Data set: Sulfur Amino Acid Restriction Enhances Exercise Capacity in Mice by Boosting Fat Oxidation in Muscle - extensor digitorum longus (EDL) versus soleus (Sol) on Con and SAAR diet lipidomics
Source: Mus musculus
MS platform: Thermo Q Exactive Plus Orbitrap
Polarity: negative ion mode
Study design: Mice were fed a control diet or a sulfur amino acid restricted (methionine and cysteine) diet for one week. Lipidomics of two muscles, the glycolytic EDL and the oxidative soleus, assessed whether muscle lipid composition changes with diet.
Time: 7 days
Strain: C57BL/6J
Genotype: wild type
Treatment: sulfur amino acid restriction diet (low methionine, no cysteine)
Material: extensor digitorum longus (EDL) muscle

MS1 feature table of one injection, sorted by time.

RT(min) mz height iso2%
15.12 758.489 8.2e4 -
15.12 876.612 6.2e4 -
15.12 796.562 5.5e4 -
15.14 663.568 4.4e4 -
15.17 843.656 8.4e4 -
15.17 882.623 6.3e4 -
15.17 865.579 4.8e4 -
15.17 691.962 4.7e4 -
15.17 283.110 3.9e4 -
15.17 217.108 3.4e4 -
15.19 599.319 6.7e4 -
15.19 626.338 6.2e4 -
15.19 878.627 3.8e4 -
15.19 626.548 3.4e4 -
15.19 439.379 2.9e4 -
15.19 228.205 2.8e4 -
15.21 387.026 6.4e4 -
15.21 724.547 5.6e4 -
15.21 667.517 4.9e4 -
15.21 692.960 4.1e4 -
15.21 200.950 2.7e4 -
15.24 904.582 1.0e5 38
15.24 291.989 3.1e4 -
15.26 784.504 8.9e4 41
15.26 451.452 8.2e4 -
15.26 920.638 6.0e4 -
15.26 646.954 3.9e4 -
15.26 623.490 3.5e4 -
15.26 338.240 3.4e4 -
15.26 236.971 3.3e4 -
15.26 461.239 3.1e4 -
15.29 718.541 8.1e4 -
15.29 890.550 5.8e4 -
15.29 217.003 3.4e4 -
15.31 886.558 1.1e5 -
15.31 449.361 7.5e4 -
15.31 763.276 5.2e4 -
15.31 736.223 3.4e4 -
15.33 914.506 6.6e4 -
15.33 807.610 6.6e4 -
15.33 796.595 4.9e4 -
15.33 814.641 4.7e4 -
15.33 851.518 4.6e4 -
15.33 209.155 3.1e4 -
15.33 666.963 2.9e4 -
15.36 780.555 9.5e4 -
15.36 837.542 8.9e4 -
15.36 664.310 7.9e4 -
15.36 831.658 7.2e4 -
15.36 393.374 5.6e4 -
15.36 756.555 4.8e4 -
15.36 877.532 4.5e4 -
15.36 967.763 4.3e4 -
15.36 343.140 3.1e4 -
15.38 621.475 8.7e4 -
15.38 645.558 4.6e4 -
15.38 836.511 4.6e4 -
15.38 213.113 4.0e4 -
15.38 865.580 3.2e4 -
15.40 655.593 7.6e4 -
15.40 239.060 4.9e4 -
15.40 858.598 2.8e4 -
15.43 802.514 5.5e4 -
15.43 808.504 4.9e4 -
15.43 753.536 3.6e4 -
15.43 271.192 3.0e4 -
15.45 342.112 6.1e4 -
15.45 403.197 3.0e4 -
15.47 667.601 4.4e4 -
15.47 501.207 3.1e4 -
15.50 610.542 8.9e4 -
15.50 820.776 4.0e4 -
15.52 935.292 1.1e5 -
15.52 834.523 6.8e4 -
15.52 714.545 6.4e4 -
15.52 349.242 3.6e4 -
15.55 908.274 9.6e4 -
15.55 876.575 7.1e4 -
15.55 685.590 7.1e4 -
15.55 681.532 5.2e4 -
15.55 857.676 4.7e4 -
15.55 212.850 3.4e4 -
15.55 273.063 3.2e4 -
15.55 439.379 3.2e4 -
15.55 754.579 3.2e4 -
15.57 752.531 6.0e4 -
15.57 461.312 3.6e4 -
15.59 866.673 4.9e4 -
15.62 675.523 8.3e4 -
15.62 827.725 6.3e4 -
15.62 751.362 5.7e4 -
15.62 305.023 4.9e4 -
15.62 666.964 2.6e4 -
15.62 793.628 2.5e4 -
15.64 770.571 7.9e4 -
15.64 688.967 3.5e4 -
15.64 343.177 3.1e4 -
15.64 301.145 3.0e4 -
15.64 287.150 2.8e4 -
15.64 236.971 2.8e4 -
15.66 683.597 9.8e4 -
15.66 843.635 4.2e4 -
15.66 747.543 4.1e4 -
15.66 461.240 3.9e4 -
15.66 708.627 3.8e4 -
15.66 706.959 3.5e4 -
15.66 277.181 3.4e4 -
15.66 297.135 3.1e4 -
15.66 968.885 2.9e4 -
15.69 259.816 1.1e5 -
15.69 788.561 5.3e4 -
15.69 216.881 5.2e4 -
15.69 224.827 4.3e4 -
15.69 647.575 3.8e4 -
15.69 742.982 3.6e4 -
15.69 225.113 3.3e4 -
15.69 665.356 3.3e4 -
15.69 291.989 3.2e4 -
15.71 625.506 1.1e5 -
15.71 956.849 5.3e4 -
15.71 973.812 4.9e4 66
15.71 255.103 4.5e4 -
15.71 389.182 4.0e4 -
15.71 222.830 3.7e4 -
15.71 700.547 3.5e4 -
15.71 251.129 3.4e4 -
15.71 313.130 3.4e4 -
15.71 711.319 3.2e4 -
15.71 923.632 3.0e4 -
15.73 702.546 1.0e5 -
15.73 221.843 7.2e4 -
15.73 817.584 7.1e4 -
15.73 701.515 5.4e4 -
15.73 453.395 3.5e4 -
15.73 581.393 3.3e4 -
15.76 357.156 4.0e4 -
15.76 803.632 3.9e4 -
15.76 820.588 3.0e4 -
15.76 257.176 2.9e4 -
15.78 255.363 4.9e4 -
15.78 283.417 4.5e4 -
15.78 415.234 3.3e4 -
15.78 283.155 3.1e4 -
15.78 269.103 3.0e4 -
15.81 929.648 8.0e4 -
15.81 940.671 6.6e4 -
15.81 239.060 4.5e4 -
15.81 519.150 3.7e4 -
15.81 200.950 3.6e4 -
15.81 213.077 3.6e4 -
15.81 490.302 3.5e4 -
15.81 797.650 3.5e4 -
15.81 209.155 3.0e4 -
15.83 701.578 1.1e5 -
15.83 311.223 3.3e4 -
15.83 312.299 3.3e4 -
15.83 253.145 2.8e4 -
15.85 861.643 7.7e4 -
15.85 255.104 4.9e4 -
15.85 705.678 4.6e4 -
15.85 934.566 4.4e4 -
15.85 331.140 4.0e4 -
15.85 646.954 3.4e4 -
15.85 323.189 3.3e4 -
15.85 206.906 3.2e4 -
15.85 253.108 2.9e4 -
15.88 847.824 8.5e4 -
15.88 786.519 8.4e4 -
15.88 675.477 6.9e4 -
15.88 678.550 4.1e4 -
15.88 267.144 3.5e4 -
15.88 663.568 3.0e4 -
15.90 638.573 8.4e4 -
15.90 884.684 8.2e4 -
15.90 819.792 7.5e4 -
15.90 788.520 4.2e4 -
15.92 675.522 5.4e4 -
15.92 714.624 4.4e4 -
15.92 627.478 4.4e4 -
15.92 709.647 2.9e4 -
15.92 860.636 2.9e4 -
15.95 465.468 6.9e4 -
15.95 327.145 3.6e4 -
15.95 353.216 3.5e4 -
15.95 758.971 3.4e4 -
15.97 695.549 8.5e4 -
15.97 818.589 4.4e4 -
15.97 736.227 3.2e4 -
15.99 423.112 4.4e4 -
15.99 325.312 4.0e4 -
15.99 760.302 3.8e4 -
15.99 763.281 3.8e4 -
15.99 851.535 3.7e4 -
15.99 782.588 3.5e4 -
15.99 665.356 2.9e4 -
16.02 842.674 1.1e5 -
16.02 818.630 5.7e4 -
16.02 495.442 4.4e4 -
16.02 537.489 4.1e4 -
16.02 301.145 3.1e4 -
16.04 379.156 5.6e4 -
16.04 639.521 4.3e4 -
16.06 874.710 5.9e4 -
16.06 836.642 5.2e4 -
16.06 696.507 3.7e4 -
16.06 750.619 3.1e4 -
16.06 754.669 2.9e4 -
16.09 844.644 1.0e5 -
16.09 699.478 5.9e4 -
16.09 837.645 5.9e4 -
16.09 977.886 4.6e4 -
16.09 519.149 3.4e4 -
16.11 692.343 9.0e4 -
16.11 693.653 5.7e4 -
16.11 941.695 5.2e4 -
16.11 835.648 4.6e4 -
16.11 447.271 4.4e4 -
16.11 403.197 3.8e4 -
16.11 503.250 3.4e4 -
16.11 786.639 3.3e4 -
16.11 692.959 3.1e4 -
16.14 772.588 7.8e4 -
16.14 283.119 4.1e4 -
16.14 290.969 4.0e4 -
16.14 461.240 3.0e4 -
16.16 239.093 3.8e4 -
16.18 477.393 5.4e4 -
16.18 848.640 5.4e4 -
16.18 873.686 4.8e4 -
16.18 763.271 3.9e4 -
16.21 981.872 8.2e4 -
16.21 649.590 8.1e4 -
16.21 709.564 4.6e4 -
16.21 977.797 3.5e4 -
16.23 804.588 6.4e4 -
16.23 667.601 6.0e4 -
16.23 433.141 5.2e4 -
16.23 689.966 4.9e4 -
16.23 781.608 4.9e4 -
16.23 212.849 3.8e4 -
16.23 451.452 3.6e4 -
16.23 299.114 2.9e4 -
16.25 951.886 9.8e4 -
16.25 979.791 7.2e4 -
16.25 652.587 6.8e4 -
16.25 671.528 6.7e4 -
16.25 791.638 6.3e4 -
16.25 994.803 5.7e4 -
16.25 727.010 5.6e4 -
16.25 421.405 5.5e4 -
16.25 814.602 5.5e4 -
16.25 637.591 4.8e4 -
16.25 674.504 4.1e4 -
16.25 734.948 3.4e4 -
16.25 273.063 3.3e4 -
16.25 934.772 2.8e4 -
16.28 728.261 5.2e4 -
16.28 798.607 4.2e4 -
16.28 234.158 3.6e4 -
16.28 286.000 3.5e4 -
16.28 747.541 3.4e4 -
16.28 736.215 3.4e4 -
16.28 255.100 3.3e4 -
16.30 603.476 5.6e4 -
16.30 646.954 3.4e4 -
16.32 760.293 4.7e4 -
16.32 419.240 4.5e4 -
16.32 207.103 4.0e4 -
16.35 856.687 4.9e4 -
16.35 228.205 4.1e4 -
16.35 666.963 3.2e4 -
16.37 341.161 3.6e4 -
16.37 755.595 3.2e4 -
16.37 283.155 3.0e4 -
16.39 779.391 8.5e4 -
16.39 353.216 3.8e4 -
16.42 629.492 7.2e4 -
16.42 858.597 3.3e4 -
16.44 493.499 7.8e4 -
16.44 403.197 3.9e4 -
16.44 822.605 3.8e4 -
16.44 298.247 3.7e4 -
16.44 417.322 3.1e4 -
16.46 955.710 1.0e5 -
16.46 876.681 7.8e4 -
16.46 747.723 6.2e4 -
16.46 753.650 5.3e4 -
16.46 301.166 3.3e4 -
16.49 968.703 9.9e4 -
16.49 654.607 9.6e4 -
16.49 683.527 8.6e4 -
16.49 404.105 4.1e4 -
16.51 754.660 5.1e4 -
16.51 761.926 4.3e4 -
16.54 338.240 4.6e4 -
16.54 453.395 3.6e4 -
16.54 982.775 3.6e4 -
16.54 537.489 3.5e4 -
16.54 811.588 3.2e4 -
16.56 507.515 8.6e4 -
16.56 756.594 4.5e4 -
16.58 752.367 4.9e4 -
16.58 301.145 4.6e4 -
16.58 641.537 4.0e4 -
16.61 866.339 1.0e5 -
16.61 990.628 7.4e4 -
16.61 283.112 6.5e4 -
16.61 201.904 5.0e4 -
16.61 789.626 4.4e4 -
16.61 565.521 3.7e4 -
16.61 213.113 3.6e4 -
16.61 773.640 3.5e4 -
16.61 415.234 3.4e4 -
16.61 688.967 2.8e4 -
16.63 754.593 1.1e5 -
16.63 591.581 7.6e4 -
16.63 637.590 6.4e4 -
16.63 255.363 5.7e4 -
16.63 331.140 4.1e4 -
16.63 875.854 3.9e4 -
16.63 451.452 3.8e4 -
16.63 327.145 3.4e4 -
16.63 297.171 2.9e4 -
16.65 847.822 6.9e4 -
16.68 717.713 1.1e5 -
16.68 873.675 4.8e4 -
16.68 342.112 4.4e4 -
16.70 952.708 5.8e4 -
16.70 902.687 5.0e4 -
16.70 341.161 4.9e4 -
16.70 273.063 4.1e4 -
16.70 228.205 3.4e4 -
16.70 213.077 3.4e4 -
16.70 297.135 3.3e4 -
16.70 419.240 3.1e4 -
16.72 865.674 3.9e4 -
16.72 736.216 3.7e4 -
16.72 209.155 3.4e4 -
16.75 738.672 5.6e4 -
16.75 810.278 3.1e4 -
16.75 375.166 3.0e4 -
16.77 768.672 5.2e4 -
16.77 742.982 3.9e4 -
16.77 734.944 3.4e4 -
16.79 720.375 8.1e4 -
16.79 683.196 5.0e4 -
16.79 799.566 4.7e4 -
16.79 761.296 2.9e4 -
16.82 283.155 3.9e4 -
16.84 491.317 3.8e4 -
16.84 241.001 3.3e4 -
16.84 763.286 3.1e4 -
16.86 733.623 5.3e4 -
16.86 381.231 3.9e4 -
16.86 537.489 3.8e4 -
16.86 453.395 3.2e4 -
16.86 417.322 3.2e4 -
16.89 855.630 7.3e4 -
16.89 712.647 4.9e4 -
16.89 977.797 4.0e4 -
16.89 222.830 2.9e4 -
16.91 656.579 6.0e4 -
16.91 283.419 4.4e4 -
16.91 255.366 3.8e4 -
16.91 239.202 3.6e4 -
16.91 822.607 3.5e4 -
16.94 763.275 4.1e4 -
16.94 342.112 3.8e4 -
16.96 758.946 5.7e4 -
16.96 283.109 4.7e4 -
16.96 357.156 4.1e4 -
16.96 871.624 3.5e4 -
16.98 682.592 1.1e5 -
16.98 646.612 6.2e4 -
16.98 742.993 4.2e4 -
16.98 853.445 3.7e4 -
17.01 804.294 4.4e4 -
17.03 519.149 3.8e4 -
17.03 749.391 3.2e4 -
17.03 259.155 3.1e4 -
17.05 807.422 9.2e4 -
17.05 760.293 6.6e4 -
17.05 789.769 5.0e4 -
17.05 832.560 4.0e4 -
17.05 977.797 3.8e4 -
17.08 681.568 7.5e4 -
17.08 744.275 4.1e4 -
17.08 994.795 3.9e4 -
17.08 782.588 3.9e4 -
17.08 957.851 3.9e4 -
17.08 736.228 3.3e4 -
17.08 301.166 2.9e4 -
17.10 345.156 5.1e4 -
17.10 295.155 4.0e4 -
17.10 341.270 3.4e4 -
17.10 207.103 3.4e4 -
17.12 794.544 4.3e4 -
17.12 243.087 3.8e4 -
17.12 251.129 3.7e4 -
17.12 241.001 3.5e4 -
